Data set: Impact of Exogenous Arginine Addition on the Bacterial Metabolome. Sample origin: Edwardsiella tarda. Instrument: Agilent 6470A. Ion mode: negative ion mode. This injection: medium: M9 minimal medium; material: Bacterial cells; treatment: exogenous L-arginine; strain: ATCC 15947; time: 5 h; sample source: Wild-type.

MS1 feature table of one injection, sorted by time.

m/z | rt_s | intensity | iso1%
196.037 | 555 | 3.1e6 | -
117.918 | 555 | 1.8e6 | -
522.234 | 555 | 1.6e6 | -
118.925 | 555 | 1.3e6 | -
214.048 | 555 | 1.2e6 | -
1417.830 | 555 | 7.5e5 | -
116.323 | 555 | 3.1e6 | -
549.254 | 555 | 2.1e6 | 39
105.311 | 555 | 1.8e6 | -
465.342 | 555 | 1.7e6 | -
134.893 | 555 | 1.6e6 | -
953.552 | 555 | 1.4e6 | -
1019.536 | 555 | 1.3e6 | -
224.793 | 555 | 1.2e6 | -
1351.805 | 555 | 8.5e5 | -
889.533 | 555 | 7.7e5 | -
105.562 | 555 | 6.7e5 | -
103.509 | 555 | 3.7e5 | -
529.302 | 555 | 1.1e6 | -
843.479 | 555 | 9.1e5 | -
136.890 | 555 | 8.0e5 | -
232.397 | 555 | 5.7e5 | -
103.286 | 556 | 2.8e6 | -
521.159 | 556 | 2.7e6 | 33
538.316 | 556 | 2.3e6 | -
908.503 | 556 | 1.4e6 | 43
105.560 | 556 | 1.4e6 | -
116.571 | 556 | 1.3e6 | -
103.397 | 556 | 1.2e6 | -
562.207 | 556 | 1.1e6 | -
493.276 | 556 | 8.7e5 | -
232.391 | 556 | 8.5e5 | -
536.260 | 556 | 8.4e5 | -
140.010 | 556 | 6.7e5 | -
291.007 | 556 | 4.7e5 | -
461.318 | 556 | 1.9e6 | -
462.292 | 556 | 1.7e6 | -
468.300 | 556 | 1.3e6 | -
418.662 | 556 | 1.2e6 | -
463.615 | 556 | 1.1e6 | -
